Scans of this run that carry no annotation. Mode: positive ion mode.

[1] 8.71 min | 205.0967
203.0847 : 100, 205.1006 : 64, 202.0781 : 57, 190.0774 : 50, 155.0600 : 49, 127.0534 : 40, 189.0700 : 36, 128.0609 : 27, 115.0524 : 25, 178.0772 : 22, 165.0700 : 19, 191.0811 : 10, 116.0608 : 8, 126.0463 : 7

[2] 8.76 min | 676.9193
370.2335 : 100, 483.3169 : 66, 329.1819 : 55, 342.2385 : 31, 187.1077 : 26, 129.1015 : 23, 442.2657 : 22, 253.1543 : 21, 484.3201 : 18, 596.4006 : 17, 371.2359 : 17, 214.1436 : 12, 570.3552 : 11, 271.1651 : 11

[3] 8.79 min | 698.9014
698.9064 : 100, 695.8983 : 69, 696.3995 : 42, 696.9011 : 29, 697.4001 : 10, 370.2319 : 7, 201.1241 : 5, 694.9204 : 5, 695.4260 : 5, 695.9698 : 4, 340.2627 : 4, 342.2383 : 4, 129.1019 : 3, 673.8829 : 3

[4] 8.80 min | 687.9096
370.2333 : 100, 483.3178 : 56, 343.1972 : 46, 687.9094 : 40, 342.2380 : 35, 201.1232 : 33, 129.1015 : 25, 253.1547 : 24, 187.1082 : 23, 371.2361 : 23, 456.2814 : 22, 484.3206 : 19, 214.1436 : 18, 596.4012 : 16

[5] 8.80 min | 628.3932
370.2328 : 100, 232.1295 : 85, 342.2375 : 61, 483.3186 : 55, 345.2141 : 29, 253.1550 : 29, 371.2345 : 28, 484.3229 : 27, 214.1440 : 23, 271.1630 : 15, 129.1011 : 15, 559.3449 : 15, 270.1820 : 14, 161.0920 : 14

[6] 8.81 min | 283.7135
220.0882 : 100, 192.0941 : 29, 205.1005 : 20, 235.1108 : 18, 221.0918 : 14, 203.0859 : 12, 193.0978 : 8, 191.0850 : 8, 129.1015 : 6, 142.0413 : 5, 202.0758 : 5, 204.0929 : 4, 115.0525 : 4, 95.0856 : 3

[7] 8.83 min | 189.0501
115.0525 : 100, 164.1063 : 70, 163.0882 : 43, 130.0071 : 32, 142.0696 : 30, 118.9666 : 29, 128.9654 : 27, 119.0848 : 25, 112.1123 : 24, 118.0641 : 24, 123.0075 : 23, 133.0666 : 22, 130.9562 : 21, 105.0669 : 21

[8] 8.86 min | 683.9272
384.2498 : 100, 370.2330 : 94, 483.3175 : 72, 329.1821 : 63, 343.1976 : 54, 267.1699 : 53, 285.1796 : 48, 187.1084 : 43, 201.1235 : 34, 497.3332 : 30, 356.2541 : 28, 129.1008 : 26, 214.1432 : 25, 442.2654 : 25

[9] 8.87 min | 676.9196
370.2335 : 100, 483.3170 : 69, 329.1822 : 57, 187.1074 : 42, 326.2442 : 31, 342.2390 : 30, 253.1550 : 29, 442.2656 : 22, 596.3991 : 22, 484.3186 : 20, 371.2356 : 18, 129.1014 : 17, 270.1833 : 17, 214.1427 : 15

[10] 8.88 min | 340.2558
220.1678 : 100, 326.2428 : 82, 150.1296 : 81, 100.1107 : 68, 134.9556 : 65, 276.7104 : 37, 114.0900 : 35, 174.0552 : 33, 130.9984 : 30, 185.1663 : 27, 292.1688 : 26, 294.1831 : 24, 107.0833 : 19, 194.0667 : 19

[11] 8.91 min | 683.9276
384.2491 : 100, 267.1706 : 64, 497.3330 : 63, 329.1819 : 55, 285.1808 : 43, 187.1080 : 35, 356.2540 : 28, 442.2662 : 22, 385.2528 : 20, 610.4174 : 18, 498.3362 : 15, 577.3663 : 14, 683.9285 : 13, 330.1846 : 12

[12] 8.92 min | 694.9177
384.2496 : 100, 267.1704 : 59, 694.9202 : 55, 497.3324 : 53, 285.1803 : 40, 343.1970 : 36, 187.1082 : 31, 201.1226 : 31, 385.2530 : 29, 356.2546 : 24, 498.3352 : 17, 456.2813 : 16, 143.1180 : 16, 588.3541 : 14

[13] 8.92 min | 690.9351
384.2489 : 100, 267.1702 : 67, 497.3322 : 65, 343.1978 : 49, 285.1811 : 38, 385.2508 : 29, 356.2555 : 28, 201.1236 : 24, 187.1070 : 24, 610.4158 : 22, 498.3354 : 20, 143.1170 : 17, 456.2821 : 15, 268.1743 : 14

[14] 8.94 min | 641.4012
370.2337 : 100, 258.1450 : 81, 483.3170 : 69, 371.2315 : 45, 342.2399 : 41, 129.1014 : 33, 214.1443 : 27, 253.1550 : 23, 484.3177 : 21, 585.3593 : 17, 143.0806 : 16, 596.4019 : 15, 343.2416 : 14, 271.1653 : 14

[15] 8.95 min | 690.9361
384.2489 : 100, 497.3325 : 73, 267.1701 : 65, 343.1977 : 57, 285.1804 : 56, 201.1237 : 40, 356.2562 : 31, 385.2538 : 26, 268.1732 : 22, 187.1068 : 22, 143.1173 : 21, 456.2822 : 20, 610.4175 : 16, 498.3337 : 16

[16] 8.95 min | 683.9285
384.2491 : 100, 497.3341 : 68, 329.1824 : 59, 267.1699 : 55, 285.1798 : 47, 187.1078 : 37, 356.2544 : 28, 385.2530 : 25, 498.3372 : 22, 610.4155 : 18, 442.2660 : 18, 656.3979 : 15, 577.3632 : 15, 683.9348 : 14

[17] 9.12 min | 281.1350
220.0875 : 100, 192.0932 : 91, 191.0850 : 66, 203.0829 : 27, 205.1004 : 24, 202.0772 : 18, 219.0795 : 14, 221.0913 : 13, 193.0989 : 11, 204.0916 : 10, 107.0838 : 10, 142.0409 : 9, 116.0553 : 8, 190.0779 : 7

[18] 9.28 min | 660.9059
370.2329 : 100, 342.2394 : 47, 469.3021 : 41, 214.1440 : 25, 253.1538 : 24, 129.1014 : 22, 371.2366 : 21, 554.3438 : 19, 470.3049 : 19, 356.2173 : 18, 186.1478 : 15, 271.1662 : 14, 329.1827 : 13, 554.8443 : 12

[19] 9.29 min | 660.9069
370.2325 : 100, 469.3026 : 78, 253.1546 : 45, 554.3422 : 41, 356.2180 : 41, 342.2386 : 38, 214.1430 : 34, 129.1018 : 29, 660.9096 : 28, 470.3046 : 23, 371.2373 : 20, 554.8445 : 20, 186.1490 : 19, 328.2234 : 18

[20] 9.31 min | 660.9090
370.2340 : 100, 129.1012 : 96, 356.2161 : 61, 253.1539 : 58, 187.1074 : 53, 239.1392 : 50, 329.1835 : 48, 186.1482 : 45, 214.1426 : 44, 342.2379 : 43, 328.2208 : 34, 196.1321 : 33, 469.3015 : 32, 371.2343 : 29

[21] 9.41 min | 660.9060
370.2327 : 100, 469.3005 : 50, 342.2383 : 36, 253.1553 : 32, 129.1020 : 31, 554.3433 : 28, 371.2369 : 24, 214.1433 : 20, 437.1962 : 19, 329.1823 : 14, 254.1575 : 13, 660.9137 : 12, 186.1482 : 12, 470.3049 : 12

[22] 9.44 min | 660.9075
129.1015 : 100, 370.2340 : 80, 253.1541 : 68, 329.1820 : 46, 342.2383 : 41, 186.1497 : 31, 187.1084 : 30, 469.3005 : 29, 239.1399 : 27, 196.1329 : 27, 356.2159 : 26, 371.2352 : 25, 214.1439 : 24, 254.1561 : 20

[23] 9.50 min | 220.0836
191.0853 : 100, 192.0918 : 32, 189.0704 : 22, 190.0773 : 21, 165.0693 : 14, 115.0527 : 5, 203.0844 : 5, 193.0974 : 3, 204.0920 : 3

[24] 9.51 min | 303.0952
221.0925 : 100, 220.0875 : 62, 192.0914 : 52, 193.0976 : 34, 204.0879 : 33, 105.0679 : 19, 191.0848 : 18, 205.1009 : 18, 203.0812 : 17, 235.1127 : 15, 206.1041 : 14, 115.0549 : 14, 172.0236 : 11, 185.0580 : 10

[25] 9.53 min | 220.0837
191.0854 : 100, 192.0917 : 33, 189.0697 : 18, 190.0770 : 14, 165.0699 : 11, 193.0960 : 4

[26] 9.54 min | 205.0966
203.0849 : 100, 202.0778 : 88, 205.1004 : 59, 190.0773 : 49, 155.0597 : 49, 127.0534 : 39, 189.0699 : 35, 178.0777 : 25, 128.0608 : 24, 165.0697 : 12, 191.0816 : 9, 142.0406 : 8, 115.0533 : 8, 156.0630 : 7

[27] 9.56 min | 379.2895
379.2928 : 100, 153.0993 : 14, 303.0995 : 8, 101.0016 : 6, 195.1098 : 4, 220.0875 : 2, 147.1120 : 1, 100.0744 : 1, 304.1042 : 1, 196.1129 : 1, 102.1267 : 1, 191.0866 : 1, 192.0917 : 1, 221.0942 : 1

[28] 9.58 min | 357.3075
220.0882 : 100, 192.0931 : 23, 205.1007 : 20, 114.0901 : 15, 235.1119 : 15, 221.0925 : 13, 131.1174 : 12, 203.0853 : 11, 263.1069 : 8, 204.0922 : 5, 157.0968 : 4, 193.0976 : 4, 231.0817 : 4, 191.0854 : 4

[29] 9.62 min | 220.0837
191.0853 : 100, 192.0921 : 37, 189.0696 : 16, 190.0767 : 14, 165.0696 : 10, 193.0957 : 5, 115.0528 : 3

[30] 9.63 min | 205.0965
203.0849 : 100, 202.0776 : 89, 155.0597 : 51, 190.0774 : 48, 127.0531 : 41, 189.0695 : 35, 128.0607 : 32, 178.0775 : 20, 165.0712 : 15, 142.0403 : 11, 114.0454 : 10, 179.0815 : 10, 156.0628 : 10, 191.0853 : 8

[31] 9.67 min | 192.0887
192.0919 : 100, 165.0699 : 47, 190.0785 : 47, 98.0592 : 40, 135.0436 : 39, 189.0699 : 37, 164.1069 : 35, 163.0885 : 33, 107.0470 : 26, 154.0734 : 25, 115.0522 : 21, 124.1109 : 21, 150.0922 : 19, 108.0781 : 17

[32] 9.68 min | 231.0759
202.0774 : 100, 203.0845 : 72, 126.9662 : 63, 191.0858 : 60, 142.0400 : 38, 220.0899 : 35, 115.0526 : 33, 192.0917 : 31, 114.0450 : 28, 97.9678 : 21, 105.0326 : 19, 113.9629 : 19, 116.9738 : 19, 119.0000 : 17

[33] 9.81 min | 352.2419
352.2458 : 100, 239.1613 : 20, 241.1830 : 19, 212.1101 : 17, 162.0368 : 15, 101.1063 : 13, 226.1246 : 13, 181.0867 : 11, 338.3105 : 11, 125.0668 : 11, 213.1096 : 10, 350.3166 : 10, 235.1138 : 10, 227.8479 : 10

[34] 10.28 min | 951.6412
608.3769 : 100, 594.3992 : 57, 609.3842 : 40, 777.4902 : 36, 132.1005 : 25, 600.3998 : 24, 199.0867 : 22, 475.6549 : 22, 300.1156 : 21, 358.2423 : 20, 595.3924 : 19, 481.1494 : 17, 541.4174 : 17, 356.2859 : 17

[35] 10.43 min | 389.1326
136.9729 : 100, 149.0247 : 69, 288.0778 : 59, 389.1341 : 40, 130.0843 : 39, 287.0347 : 33, 214.9864 : 31, 204.0891 : 30, 220.0826 : 30, 219.0825 : 28, 259.0707 : 26, 305.0405 : 26, 193.1010 : 25, 261.0559 : 21

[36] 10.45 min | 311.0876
191.0857 : 100, 115.0524 : 74, 219.0801 : 55, 203.0845 : 42, 105.0325 : 29, 192.0909 : 25, 131.0471 : 20, 178.0751 : 17, 116.0573 : 14, 193.0994 : 13, 159.0480 : 12, 294.3092 : 10, 215.0147 : 9, 189.0717 : 9

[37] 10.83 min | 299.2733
238.2523 : 100, 95.0840 : 65, 109.1004 : 31, 239.2563 : 20, 97.0996 : 15, 280.2635 : 12, 123.1164 : 11, 96.0871 : 4, 137.1314 : 4, 111.1148 : 3

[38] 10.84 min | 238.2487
105.0680 : 100, 152.9512 : 26, 151.9427 : 19, 164.9802 : 19, 116.0595 : 19, 130.0006 : 17, 136.9211 : 17, 115.0513 : 16, 180.0871 : 16, 108.0285 : 14, 114.9844 : 14, 191.0845 : 14, 125.9633 : 14, 160.0076 : 14

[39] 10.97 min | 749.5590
392.2766 : 100, 380.2766 : 62, 393.2808 : 19, 381.2806 : 14

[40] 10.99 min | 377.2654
267.1934 : 100, 154.0845 : 28, 132.1017 : 16, 175.0349 : 15, 170.0450 : 14, 129.1039 : 10, 126.0569 : 9, 303.1778 : 8, 362.2718 : 8, 218.9167 : 8, 244.0702 : 7, 249.1810 : 7, 125.0980 : 7, 119.0867 : 7

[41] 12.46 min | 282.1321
252.1260 : 100, 222.1150 : 81, 215.1066 : 34, 229.1227 : 33, 220.0874 : 28, 207.0918 : 26, 223.1212 : 26, 231.1206 : 26, 214.0992 : 25, 243.1207 : 18, 192.0938 : 18, 206.0843 : 13, 208.0984 : 12, 200.0840 : 12

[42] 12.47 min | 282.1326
252.1257 : 100, 222.1152 : 29, 229.1232 : 14, 241.1227 : 13, 243.1212 : 13, 231.1211 : 11, 215.1068 : 7, 220.0890 : 6, 253.1287 : 6, 223.1214 : 5, 264.1246 : 4, 282.1364 : 4, 214.1006 : 4, 242.1297 : 3

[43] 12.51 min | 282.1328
252.1260 : 100, 222.1151 : 28, 241.1232 : 15, 231.1207 : 14, 243.1203 : 14, 229.1231 : 13, 223.1206 : 9, 215.1073 : 8, 253.1286 : 6, 220.0886 : 6, 264.1255 : 4, 282.1357 : 4, 259.1338 : 4, 242.1298 : 4

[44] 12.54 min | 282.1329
252.1258 : 100, 222.1149 : 77, 229.1227 : 26, 215.1063 : 25, 207.0918 : 23, 214.0993 : 22, 231.1198 : 21, 220.0876 : 21, 192.0931 : 17, 243.1198 : 16, 208.0990 : 13, 223.1200 : 12, 253.1296 : 10, 191.0861 : 9

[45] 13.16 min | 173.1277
131.0841 : 100, 117.0686 : 41, 129.0690 : 34, 128.0635 : 26, 103.0522 : 21, 171.1176 : 21, 145.1009 : 20, 104.0600 : 18, 111.1240 : 16, 116.9707 : 16, 118.0716 : 16, 143.0826 : 16, 132.0946 : 14, 155.0609 : 14

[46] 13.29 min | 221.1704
107.0841 : 100, 95.0843 : 96, 173.1310 : 41, 97.0621 : 40, 131.0853 : 34, 117.0696 : 28, 189.0636 : 28, 217.1057 : 28, 152.9494 : 28, 137.9608 : 26, 119.0840 : 25, 95.0479 : 24, 124.1195 : 22, 97.9463 : 19

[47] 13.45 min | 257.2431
167.0733 : 100, 103.0748 : 54, 95.0839 : 46, 97.0982 : 45, 97.0641 : 31, 107.0834 : 25, 109.0999 : 23, 117.0915 : 20, 168.0751 : 14, 121.1005 : 14, 166.0679 : 14, 104.0771 : 13, 111.1058 : 13, 129.0685 : 13

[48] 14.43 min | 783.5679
393.2968 : 100, 413.2655 : 56, 394.3004 : 22, 414.2688 : 13, 301.1406 : 4

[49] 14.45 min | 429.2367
158.9642 : 100, 226.9516 : 32, 427.2489 : 25, 311.2901 : 21, 427.2998 : 12, 426.3138 : 11, 184.8851 : 11, 393.3008 : 11, 95.0840 : 10, 167.1053 : 10, 414.0931 : 9, 301.1359 : 9, 359.2285 : 9, 427.2059 : 8

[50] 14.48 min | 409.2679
301.1404 : 100, 189.0161 : 33, 171.0047 : 21, 406.2509 : 11, 175.0352 : 10, 302.1455 : 5, 407.2584 : 5, 135.0013 : 5, 184.8893 : 4, 101.0017 : 4, 320.1510 : 3, 301.1837 : 3, 344.1397 : 3, 124.0841 : 3

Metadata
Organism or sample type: Photorhabdus or Xenorhabdus
Instrument: impact
Preparation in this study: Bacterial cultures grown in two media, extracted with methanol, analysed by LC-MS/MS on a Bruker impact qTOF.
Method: Bruker impact qTOF LC-MS/MS
Material: bacterial culture extract
Extract: methanol
Data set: PhotoXeno Thai screen
